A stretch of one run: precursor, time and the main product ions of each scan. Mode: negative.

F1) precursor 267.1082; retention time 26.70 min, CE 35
++ (5–25 %) at m/z 160.822 179.145 190.878 199.088 207.167 222.907 237.297 249.174.
+++ (> 25 %) at m/z 150.999 221.125.

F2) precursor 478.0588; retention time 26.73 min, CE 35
++ (5–25 %) at m/z 350.142 366.146 368.239 382.054 426.084 432.088 442.025.
+++ (> 25 %) at m/z 394.185 412.163 460.156.

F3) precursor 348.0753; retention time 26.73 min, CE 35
+ (≤ 5 %) at m/z 130.924.
++ (5–25 %) at m/z 112.964 118.879 142.962 160.912.
+++ (> 25 %) at m/z 123.946 167.938 178.985 301.107 302.177.

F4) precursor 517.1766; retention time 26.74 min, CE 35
+ (≤ 5 %) at m/z 219.097 253.031 300.982 355.209 445.010 451.254 499.569.
++ (5–25 %) at m/z 473.190 498.652.
+++ (> 25 %) at m/z 471.308.

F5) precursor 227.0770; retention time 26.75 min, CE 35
+ (≤ 5 %) at m/z 211.052.
+++ (> 25 %) at m/z 180.996.

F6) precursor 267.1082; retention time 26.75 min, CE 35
++ (5–25 %) at m/z 177.147 206.989 223.087 231.066 231.807 248.309 249.165.
+++ (> 25 %) at m/z 150.975 221.159 237.099.

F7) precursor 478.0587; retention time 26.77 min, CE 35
++ (5–25 %) at m/z 350.190 366.180 368.219 382.202 426.089 442.034 444.273.
+++ (> 25 %) at m/z 394.204 412.249 460.174.

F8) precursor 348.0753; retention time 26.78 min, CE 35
+ (≤ 5 %) at m/z 330.162.
++ (5–25 %) at m/z 112.981 118.946 143.022 160.997 301.130.
+++ (> 25 %) at m/z 124.032 167.874 179.006 302.109.

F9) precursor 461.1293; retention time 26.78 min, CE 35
++ (5–25 %) at m/z 160.993 285.082.
+++ (> 25 %) at m/z 417.216 443.146.

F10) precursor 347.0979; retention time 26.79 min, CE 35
+++ (> 25 %) at m/z 301.105.

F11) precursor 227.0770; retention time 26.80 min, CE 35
+ (≤ 5 %) at m/z 209.023.
++ (5–25 %) at m/z 210.965.
+++ (> 25 %) at m/z 180.981.

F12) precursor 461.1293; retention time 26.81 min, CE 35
+ (≤ 5 %) at m/z 160.936.
++ (5–25 %) at m/z 285.172 443.173.
+++ (> 25 %) at m/z 417.214.

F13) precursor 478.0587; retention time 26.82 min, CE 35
++ (5–25 %) at m/z 350.117 368.240 382.167 426.046 432.100 441.956 444.199.
+++ (> 25 %) at m/z 394.155 412.197 460.054.

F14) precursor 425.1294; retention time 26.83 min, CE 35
+ (≤ 5 %) at m/z 156.926.
++ (5–25 %) at m/z 321.159 407.000.
+++ (> 25 %) at m/z 365.243 383.167.

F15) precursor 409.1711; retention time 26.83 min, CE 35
+ (≤ 5 %) at m/z 143.086 154.998 160.999 345.293 361.209.
+++ (> 25 %) at m/z 179.019 241.055 363.234.

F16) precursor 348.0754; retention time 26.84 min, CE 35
++ (5–25 %) at m/z 142.928 160.992 296.165 314.214 330.077.
+++ (> 25 %) at m/z 123.922 167.926 178.996 301.103 302.174.

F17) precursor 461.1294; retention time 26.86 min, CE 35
+ (≤ 5 %) at m/z 161.053.
++ (5–25 %) at m/z 285.177 443.259.
+++ (> 25 %) at m/z 417.236.

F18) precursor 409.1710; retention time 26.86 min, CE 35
+ (≤ 5 %) at m/z 155.066 361.198 391.109.
++ (5–25 %) at m/z 143.006 160.984.
+++ (> 25 %) at m/z 179.035 241.058 363.137.

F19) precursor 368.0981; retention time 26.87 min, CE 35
+ (≤ 5 %) at m/z 283.154.
++ (5–25 %) at m/z 159.988 162.069.
+++ (> 25 %) at m/z 206.001.

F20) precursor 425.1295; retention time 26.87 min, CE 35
+ (≤ 5 %) at m/z 174.870 347.313 379.173 407.089.
++ (5–25 %) at m/z 156.972 321.246.
+++ (> 25 %) at m/z 365.160 383.195.

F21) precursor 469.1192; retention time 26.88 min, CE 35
++ (5–25 %) at m/z 145.029 307.179 408.151 438.322 450.456 451.330.
+++ (> 25 %) at m/z 341.183 368.265 423.109 425.213.

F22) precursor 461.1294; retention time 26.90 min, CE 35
+ (≤ 5 %) at m/z 160.963.
++ (5–25 %) at m/z 285.139 443.245.
+++ (> 25 %) at m/z 417.292.

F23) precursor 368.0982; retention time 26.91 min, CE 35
++ (5–25 %) at m/z 159.990 162.060.
+++ (> 25 %) at m/z 206.101.

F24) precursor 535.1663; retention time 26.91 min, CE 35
++ (5–25 %) at m/z 164.036 179.122 215.017 368.296 503.368.
+++ (> 25 %) at m/z 345.294 449.225 475.331 491.212 517.119.

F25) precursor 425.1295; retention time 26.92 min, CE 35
+ (≤ 5 %) at m/z 207.108 303.338 309.196 339.336 406.662 407.333.
++ (5–25 %) at m/z 156.853 321.229.
+++ (> 25 %) at m/z 365.154 383.248.

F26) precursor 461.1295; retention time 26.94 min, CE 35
+ (≤ 5 %) at m/z 160.978 311.246.
++ (5–25 %) at m/z 285.127 443.242.
+++ (> 25 %) at m/z 417.230.

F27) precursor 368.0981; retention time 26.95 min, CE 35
+ (≤ 5 %) at m/z 283.112.
++ (5–25 %) at m/z 159.988 162.080.
+++ (> 25 %) at m/z 206.028.

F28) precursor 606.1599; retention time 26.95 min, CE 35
+ (≤ 5 %) at m/z 315.174 486.253.
++ (5–25 %) at m/z 179.076 210.212 333.055.
+++ (> 25 %) at m/z 254.162 272.117 444.129 477.272 588.193.

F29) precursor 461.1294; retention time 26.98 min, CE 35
+ (≤ 5 %) at m/z 160.986.
++ (5–25 %) at m/z 285.143 443.238.
+++ (> 25 %) at m/z 417.180.

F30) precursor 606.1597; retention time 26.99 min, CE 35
++ (5–25 %) at m/z 178.986 210.025 333.129.
+++ (> 25 %) at m/z 254.165 272.186 444.203 477.218 588.270.

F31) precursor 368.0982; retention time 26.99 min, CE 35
++ (5–25 %) at m/z 160.013 162.014.
+++ (> 25 %) at m/z 206.027.

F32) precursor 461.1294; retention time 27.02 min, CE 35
+ (≤ 5 %) at m/z 160.914.
++ (5–25 %) at m/z 285.055 443.283.
+++ (> 25 %) at m/z 417.171.

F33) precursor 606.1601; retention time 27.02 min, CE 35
+ (≤ 5 %) at m/z 426.087 559.520.
++ (5–25 %) at m/z 179.041 210.042 333.167 444.224.
+++ (> 25 %) at m/z 254.081 272.111 477.161 588.168.

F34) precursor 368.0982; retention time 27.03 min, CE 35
++ (5–25 %) at m/z 159.989 161.965.
+++ (> 25 %) at m/z 206.036.

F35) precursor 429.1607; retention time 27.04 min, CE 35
+++ (> 25 %) at m/z 383.203.

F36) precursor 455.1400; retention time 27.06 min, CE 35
+ (≤ 5 %) at m/z 341.115 351.201.
++ (5–25 %) at m/z 279.181 409.111.
+++ (> 25 %) at m/z 339.230 411.218.

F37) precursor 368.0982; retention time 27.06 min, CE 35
++ (5–25 %) at m/z 160.018 162.018.
+++ (> 25 %) at m/z 206.028.

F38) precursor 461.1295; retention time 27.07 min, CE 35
+ (≤ 5 %) at m/z 161.003.
++ (5–25 %) at m/z 285.139 443.153.
+++ (> 25 %) at m/z 417.295.

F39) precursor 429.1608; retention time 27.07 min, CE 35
+++ (> 25 %) at m/z 383.202.

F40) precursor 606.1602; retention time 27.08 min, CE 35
+ (≤ 5 %) at m/z 562.163.
++ (5–25 %) at m/z 179.069 210.103 444.221 597.305.
+++ (> 25 %) at m/z 254.102 272.172 333.225 477.261 588.116.

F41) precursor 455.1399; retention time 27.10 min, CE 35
+ (≤ 5 %) at m/z 369.358.
++ (5–25 %) at m/z 339.202.
+++ (> 25 %) at m/z 411.178.

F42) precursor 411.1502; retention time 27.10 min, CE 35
++ (5–25 %) at m/z 365.162.
+++ (> 25 %) at m/z 351.221 369.149.

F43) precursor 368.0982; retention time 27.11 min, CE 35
++ (5–25 %) at m/z 160.028 162.056.
+++ (> 25 %) at m/z 206.007.

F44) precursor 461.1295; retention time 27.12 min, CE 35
+ (≤ 5 %) at m/z 161.039.
++ (5–25 %) at m/z 285.127 443.138.
+++ (> 25 %) at m/z 417.218.

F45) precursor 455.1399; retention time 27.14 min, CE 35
+ (≤ 5 %) at m/z 369.249 409.154.
++ (5–25 %) at m/z 339.277.
+++ (> 25 %) at m/z 411.250.

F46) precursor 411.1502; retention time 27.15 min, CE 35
+ (≤ 5 %) at m/z 207.129.
++ (5–25 %) at m/z 365.261.
+++ (> 25 %) at m/z 351.249 369.164.

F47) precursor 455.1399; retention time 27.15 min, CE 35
+ (≤ 5 %) at m/z 342.097 417.968 438.949.
++ (5–25 %) at m/z 340.216 410.277 411.169 420.104.
+++ (> 25 %) at m/z 412.152.

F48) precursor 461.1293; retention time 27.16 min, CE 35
+ (≤ 5 %) at m/z 160.928.
++ (5–25 %) at m/z 285.171 443.284.
+++ (> 25 %) at m/z 417.199.

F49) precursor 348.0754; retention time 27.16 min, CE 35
+ (≤ 5 %) at m/z 301.070.
++ (5–25 %) at m/z 113.011 119.007 142.989 161.000 302.180 303.987.
+++ (> 25 %) at m/z 124.009 167.983 178.913.

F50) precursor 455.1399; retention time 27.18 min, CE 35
+ (≤ 5 %) at m/z 369.218.
++ (5–25 %) at m/z 339.178.
+++ (> 25 %) at m/z 411.133.

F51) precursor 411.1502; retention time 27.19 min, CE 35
+ (≤ 5 %) at m/z 207.177 365.206.
+++ (> 25 %) at m/z 351.152 369.203.

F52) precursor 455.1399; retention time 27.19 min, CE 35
+ (≤ 5 %) at m/z 306.287 362.934 363.939 370.404.
++ (5–25 %) at m/z 340.250 366.310 410.127 411.181 419.951.
+++ (> 25 %) at m/z 412.255.

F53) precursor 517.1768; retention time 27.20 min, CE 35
+ (≤ 5 %) at m/z 399.190 499.319.
+++ (> 25 %) at m/z 471.248.

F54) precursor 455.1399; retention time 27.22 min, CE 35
+ (≤ 5 %) at m/z 369.135 409.234 437.245.
++ (5–25 %) at m/z 339.209.
+++ (> 25 %) at m/z 411.175.

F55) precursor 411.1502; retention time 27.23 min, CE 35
+ (≤ 5 %) at m/z 207.084 365.258.
+++ (> 25 %) at m/z 351.219 369.186.

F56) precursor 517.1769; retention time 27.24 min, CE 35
+ (≤ 5 %) at m/z 433.232 456.326 496.914.
++ (5–25 %) at m/z 431.164.
+++ (> 25 %) at m/z 471.303.

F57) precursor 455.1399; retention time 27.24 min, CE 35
+ (≤ 5 %) at m/z 279.109 335.182 337.417 438.329.
++ (5–25 %) at m/z 340.243 370.140 410.284 420.025.
+++ (> 25 %) at m/z 411.772 412.380.

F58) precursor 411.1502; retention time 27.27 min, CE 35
++ (5–25 %) at m/z 365.294.
+++ (> 25 %) at m/z 351.260 369.281.

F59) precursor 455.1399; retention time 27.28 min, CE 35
+ (≤ 5 %) at m/z 340.167 357.950 370.059 411.134.
++ (5–25 %) at m/z 410.153 417.971 419.910.
+++ (> 25 %) at m/z 412.316.

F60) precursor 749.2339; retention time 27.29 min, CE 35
++ (5–25 %) at m/z 369.248 484.442 557.340 617.273 715.021 719.484 729.973 731.188.
+++ (> 25 %) at m/z 411.144 455.067.

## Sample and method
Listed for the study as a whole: Petroselinum crispum, blank sample
Mass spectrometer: LTQ-FT (Thermo Fisher Scientific)
Sample: tissue: root; treatment: cultivation shelf grown; organism: Petroselinum crispum; cultivar: Paramount
Dataset: LC-MS analysis of parsley
